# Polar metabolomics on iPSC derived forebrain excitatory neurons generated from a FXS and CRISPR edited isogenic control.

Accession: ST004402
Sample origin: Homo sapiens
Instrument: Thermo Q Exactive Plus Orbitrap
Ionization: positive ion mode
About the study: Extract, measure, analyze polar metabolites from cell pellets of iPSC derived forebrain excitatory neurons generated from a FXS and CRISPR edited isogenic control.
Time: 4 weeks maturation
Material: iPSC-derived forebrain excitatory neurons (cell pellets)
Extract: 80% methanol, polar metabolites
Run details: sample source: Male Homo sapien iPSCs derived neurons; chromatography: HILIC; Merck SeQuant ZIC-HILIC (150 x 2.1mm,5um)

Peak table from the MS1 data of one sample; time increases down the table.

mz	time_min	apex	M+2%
415.884	9.89	2.8e4	-
118.075	9.89	2.6e4	-
197.129	9.89	2.5e4	-
168.102	9.89	2.3e4	-
83.050	9.89	2.3e4	-
556.793	9.92	4.0e4	-
438.842	9.94	3.4e5	-
396.861	9.94	4.4e4	-
202.108	9.94	3.4e4	-
246.061	9.94	3.3e4	-
101.116	9.94	3.2e4	-
182.081	9.94	2.6e4	-
286.237	9.94	2.4e4	-
252.071	9.97	3.2e5	-
216.050	9.97	6.4e4	-
309.093	9.97	5.2e4	-
433.887	9.97	4.4e4	-
124.042	9.97	4.1e4	-
658.741	9.97	3.9e4	-
155.082	9.97	3.7e4	-
461.918	9.97	3.3e4	-
324.059	9.99	2.1e5	-
447.067	9.99	1.6e5	-
234.061	9.99	1.4e5	-
132.121	9.99	1.2e5	-
112.051	9.99	1.2e5	-
430.862	9.99	1.2e5	-
476.827	9.99	4.7e4	-
578.775	9.99	4.6e4	-
498.809	9.99	4.0e4	-
106.053	9.99	4.0e4	-
149.060	9.99	3.3e4	-
259.957	9.99	2.5e4	-
654.770	9.99	2.3e4	-
168.066	9.99	2.0e4	-
74.061	10.01	2.5e5	-
104.097	10.01	4.3e4	-
346.041	10.01	3.1e4	-
166.050	10.01	2.0e4	-
414.884	10.04	1.4e5	-
460.824	10.04	1.3e5	-
73.065	10.04	3.7e4	-
228.123	10.04	3.5e4	-
482.806	10.04	3.2e4	-
243.074	10.04	2.8e4	-
186.112	10.04	2.8e4	-
81.070	10.04	2.5e4	-
332.885	10.06	3.9e4	-
309.973	10.06	3.7e4	-
256.928	10.06	3.3e4	-
135.077	10.06	3.1e4	-
257.149	10.06	3.1e4	-
105.070	10.06	2.9e4	-
178.059	10.06	2.8e4	-
240.108	10.06	2.4e4	-
222.112	10.09	5.5e4	-
213.123	10.09	3.9e4	-
205.082	10.09	3.7e4	-
120.056	10.09	2.6e4	-
103.062	10.09	2.6e4	-
90.093	10.09	2.4e4	-
105.104	10.11	1.2e5	-
104.115	10.11	5.0e4	-
237.196	10.11	4.4e4	-
104.141	10.11	4.2e4	-
173.165	10.11	2.7e4	-
293.945	10.11	2.7e4	-
149.071	10.11	2.3e4	-
85.051	10.11	2.3e4	-
529.986	10.13	4.6e4	-
97.029	10.13	3.6e4	-
124.112	10.13	2.8e4	-
72.081	10.16	4.6e5	-
405.009	10.16	3.8e5	-
584.089	10.16	9.8e4	-
220.009	10.16	8.2e4	-
182.093	10.16	3.7e4	-
363.103	10.16	3.3e4	-
627.949	10.16	3.0e4	-
212.165	10.16	2.4e4	-
194.154	10.16	2.4e4	-
170.093	10.16	2.1e4	-
398.265	10.16	2.1e4	-
422.036	10.18	1.1e5	-
191.066	10.18	4.4e4	-
159.077	10.18	2.7e4	-
166.064	10.18	2.6e4	-
189.123	10.18	2.5e4	-
335.932	10.18	2.2e4	-
203.107	10.18	2.1e4	-
589.044	10.21	7.7e4	-
205.155	10.23	2.2e5	-
104.104	10.23	1.8e5	-
617.822	10.23	1.8e5	-
118.061	10.23	1.2e5	-
319.114	10.23	5.5e4	-
143.118	10.23	4.6e4	-
106.114	10.23	3.8e4	-
104.117	10.23	3.4e4	-
212.109	10.23	2.9e4	-
170.081	10.23	2.5e4	-
237.054	10.26	2.6e5	-
617.948	10.26	2.5e5	-
104.104	10.26	1.9e5	-
706.225	10.26	1.5e5	-
291.130	10.26	9.5e4	-
291.064	10.26	8.2e4	-
410.060	10.26	6.3e4	-
219.043	10.26	5.9e4	-
104.142	10.26	3.8e4	-
105.074	10.26	3.8e4	-
529.971	10.26	3.5e4	-
420.050	10.26	3.2e4	-
131.082	10.26	2.7e4	-
91.523	10.26	2.1e4	-
111.092	10.28	4.7e5	-
388.078	10.28	4.6e5	-
75.100	10.28	3.5e5	-
508.037	10.28	3.3e4	-
107.071	10.28	2.7e4	-
188.107	10.28	2.5e4	-
170.129	10.28	2.4e4	-
618.073	10.30	2.3e5	-
706.082	10.30	1.7e5	-
705.938	10.30	1.1e5	-
823.428	10.30	4.6e4	-
152.107	10.30	3.4e4	-
103.087	10.30	2.9e4	-
147.065	10.30	2.7e4	-
177.958	10.30	2.4e4	-
350.895	10.30	2.2e4	-
373.321	10.30	2.1e4	-
104.111	10.33	1.3e5	-
618.324	10.33	9.2e4	-
279.093	10.33	4.2e4	-
168.102	10.33	3.6e4	-
227.102	10.33	3.1e4	-
158.118	10.33	3.1e4	-
82.066	10.33	2.9e4	-
417.377	10.33	2.6e4	-
123.092	10.33	2.3e4	-
618.198	10.35	1.4e5	-
706.511	10.35	1.0e5	-
118.082	10.35	6.2e4	-
262.050	10.35	4.9e4	-
145.051	10.35	3.9e4	-
183.078	10.35	3.6e4	-
171.138	10.35	3.2e4	-
203.184	10.35	2.8e4	-
159.100	10.35	2.4e4	-
706.368	10.38	1.1e5	-
705.795	10.38	6.1e4	-
118.069	10.38	3.9e4	-
238.180	10.38	2.8e4	-
76.040	10.38	2.5e4	-
139.098	10.40	1.1e5	-
427.095	10.40	5.8e4	-
261.037	10.40	5.1e4	-
136.039	10.40	5.1e4	-
74.099	10.40	4.9e4	-
283.019	10.40	3.5e4	-
88.040	10.43	9.5e4	-
708.510	10.43	6.9e4	-
446.117	10.43	6.3e4	-
823.927	10.43	5.3e4	-
475.204	10.43	4.3e4	-
744.082	10.43	4.1e4	-
309.973	10.43	3.7e4	-
266.109	10.43	3.5e4	-
190.134	10.43	2.3e4	-
111.092	10.45	5.1e5	-
269.077	10.45	2.2e5	-
190.107	10.45	1.6e5	-
245.077	10.45	7.1e4	-
155.093	10.45	5.7e4	-
420.161	10.45	5.5e4	-
392.166	10.45	5.1e4	-
538.998	10.45	4.2e4	-
156.981	10.45	3.6e4	-
208.170	10.45	2.7e4	-
105.070	10.45	2.7e4	-
173.165	10.45	2.6e4	-
144.048	10.47	5.1e5	-
158.045	10.47	3.2e5	-
102.055	10.47	3.1e5	-
263.087	10.47	2.1e5	-
241.082	10.47	2.1e5	-
343.054	10.47	1.9e5	-
408.161	10.47	1.4e5	-
366.150	10.47	9.6e4	-
163.098	10.47	5.7e4	-
195.076	10.47	5.6e4	-
708.367	10.47	4.9e4	-
653.152	10.47	4.5e4	-
146.044	10.47	3.7e4	-
76.274	10.47	3.4e4	-
425.044	10.47	3.1e4	-
212.082	10.47	2.9e4	-
447.039	10.50	1.3e5	-
349.062	10.50	1.3e5	-
171.077	10.50	4.8e4	-
404.202	10.50	3.8e4	-
469.021	10.50	3.0e4	-
157.061	10.50	3.0e4	-
128.082	10.50	2.9e4	-
223.119	10.50	2.7e4	-
181.097	10.50	2.5e4	-
242.175	10.50	2.3e4	-
290.269	10.50	1.9e4	-
277.103	10.52	8.6e4	-
523.021	10.52	4.1e4	-
538.168	10.52	4.0e4	-
137.059	10.52	3.1e4	-
398.265	10.52	2.1e4	-
442.147	10.57	5.5e4	-
175.144	10.57	3.6e4	-
154.098	10.60	2.8e4	-
134.045	10.62	7.0e4	-
291.082	10.62	6.2e4	-
240.925	10.62	5.1e4	-
313.064	10.62	4.3e4	-
170.118	10.62	3.7e4	-
180.045	10.62	3.3e4	-
482.806	10.62	2.1e4	-
336.140	10.64	8.1e4	-
418.843	10.64	3.0e4	-
135.077	10.64	2.8e4	-
96.064	10.64	2.6e4	-
237.955	10.64	2.6e4	-
278.881	10.64	2.2e4	-
415.867	10.64	2.0e4	-
358.876	10.67	9.3e4	-
120.091	10.67	4.8e4	-
323.145	10.67	3.7e4	-
242.642	10.69	3.2e5	-
373.911	10.69	1.0e5	-
382.865	10.69	6.6e4	-
619.822	10.69	5.5e4	-
710.506	10.69	4.9e4	-
115.964	10.69	3.7e4	-
354.036	10.69	3.4e4	-
239.106	10.69	3.1e4	-
177.128	10.69	1.9e4	-
709.790	10.72	1.4e5	-
134.118	10.72	1.0e5	-
140.071	10.72	7.5e4	-
621.443	10.72	4.0e4	-
185.990	10.72	3.0e4	-
166.098	10.72	2.9e4	-
309.973	10.72	2.5e4	-
172.146	10.72	2.3e4	-
180.138	10.72	2.3e4	-
322.874	10.72	2.1e4	-
362.063	10.72	2.0e4	-
72.081	10.74	4.3e5	-
95.061	10.74	3.5e5	-
340.081	10.74	1.3e5	-
275.934	10.74	7.7e4	-
452.844	10.74	6.5e4	-
139.988	10.74	4.8e4	-
456.840	10.74	3.7e4	-
183.975	10.74	3.7e4	-
124.938	10.74	2.7e4	-
149.071	10.74	2.6e4	-
86.097	10.77	4.7e5	-
262.907	10.77	2.2e5	-
710.077	10.77	1.6e5	-
380.858	10.77	1.3e5	-
357.934	10.77	1.2e5	-
827.921	10.77	9.5e4	-
300.983	10.77	8.4e4	-
436.866	10.77	7.9e4	-
458.848	10.77	7.3e4	-
402.840	10.77	4.8e4	-
332.884	10.77	4.5e4	-
621.694	10.77	3.8e4	-
156.042	10.77	3.4e4	-
708.511	10.77	2.9e4	-
326.280	10.77	2.8e4	-
185.128	10.77	2.6e4	-
143.154	10.77	2.6e4	-
150.128	10.77	2.5e4	-
257.149	10.77	2.1e4	-
399.890	10.77	2.0e4	-
324.092	10.79	5.2e5	-
203.150	10.79	1.9e5	-
828.423	10.79	9.0e4	-
379.916	10.79	9.0e4	-
710.364	10.79	8.5e4	-
709.647	10.79	7.0e4	-
257.006	10.79	6.6e4	-
621.318	10.79	5.0e4	-
474.826	10.79	3.9e4	-
827.753	10.79	3.8e4	-
306.082	10.79	3.6e4	-
178.059	10.79	2.7e4	-
376.848	10.79	2.6e4	-
112.059	10.79	2.4e4	-
709.934	10.81	1.6e5	-
354.867	10.81	7.2e4	-
300.970	10.81	3.9e4	-
395.893	10.81	3.6e4	-
617.823	10.81	3.1e4	-
171.138	10.81	3.0e4	-
120.056	10.81	2.9e4	-
281.939	10.81	2.7e4	-
365.105	10.81	2.5e4	-
252.159	10.81	2.5e4	-
710.221	10.84	1.2e5	-
278.988	10.84	5.1e4	-
238.038	10.84	3.8e4	-
173.129	10.84	3.6e4	-
149.082	10.84	3.2e4	-
201.973	10.84	3.0e4	-
480.830	10.84	2.7e4	-
335.932	10.84	2.1e4	-
828.088	10.86	8.8e4	-
118.091	10.86	7.0e4	-
162.076	10.86	2.5e4	-
107.050	10.86	2.2e4	-
195.113	10.86	2.1e4	-
277.967	10.89	2.8e4	-
96.064	10.89	2.6e4	-
146.118	10.89	2.4e4	-
199.108	10.89	2.4e4	-
113.060	10.89	2.1e4	-
712.362	10.91	4.6e4	-
248.076	10.91	3.4e4	-
89.108	10.91	3.3e4	-
112.112	10.91	2.7e4	-
235.080	10.91	2.3e4	-
186.112	10.91	2.3e4	-
179.093	10.91	2.2e4	-
364.081	10.94	7.5e4	-
712.219	10.94	5.1e4	-
198.080	10.94	4.3e4	-
267.173	10.94	2.4e4	-
635.141	10.96	4.4e5	9
657.123	10.96	7.5e4	-
212.104	10.96	6.7e4	-
691.060	10.96	4.4e4	-
309.165	10.96	3.7e4	-
669.079	10.99	2.3e5	52
212.085	10.99	9.3e4	-
118.082	10.99	7.3e4	-
188.176	10.99	5.7e4	-
74.095	10.99	5.5e4	-
733.106	10.99	4.8e4	-
310.187	10.99	4.2e4	-
749.081	10.99	3.2e4	-
127.123	10.99	3.2e4	-
184.065	10.99	3.1e4	-
200.201	10.99	2.9e4	-
205.004	10.99	2.6e4	-
226.107	10.99	2.1e4	-
104.071	11.01	4.9e5	-
307.083	11.01	4.3e5	-
484.117	11.01	4.8e4	-
277.103	11.01	4.6e4	-
262.051	11.01	4.0e4	-
212.109	11.01	3.5e4	-
223.119	11.01	3.2e4	-
340.268	11.01	3.1e4	-
651.108	11.01	2.8e4	-
71.069	11.01	2.0e4	-
95.061	11.03	3.7e5	-
212.106	11.03	6.6e4	-
293.945	11.03	3.1e4	-
148.087	11.03	3.0e4	-
285.200	11.03	2.9e4	-
657.149	11.03	2.5e4	-
74.091	11.03	2.4e4	-
220.170	11.03	2.2e4	-
74.103	11.03	1.9e4	-
72.081	11.06	4.0e5	-
263.087	11.06	9.0e4	-
140.071	11.06	6.1e4	-
755.090	11.06	3.6e4	-
158.118	11.06	3.5e4	-
283.165	11.06	3.1e4	-
711.126	11.06	2.8e4	-
76.040	11.06	2.6e4	-
228.196	11.06	2.2e4	-
249.072	11.08	2.0e5	-
245.077	11.08	5.5e4	-
104.111	11.08	5.4e4	-
271.054	11.08	4.8e4	-
256.928	11.08	2.8e4	-
190.134	11.08	2.1e4	-
170.093	11.08	1.9e4	-
123.041	11.11	4.9e5	-
73.077	11.11	9.4e4	-
286.238	11.11	2.7e4	-
140.021	11.11	2.0e4	-
140.082	11.13	1.2e5	-
221.186	11.13	6.4e4	-
137.082	11.13	4.4e4	-
373.901	11.13	3.8e4	-
212.081	11.13	2.6e4	-
128.082	11.13	2.4e4	-
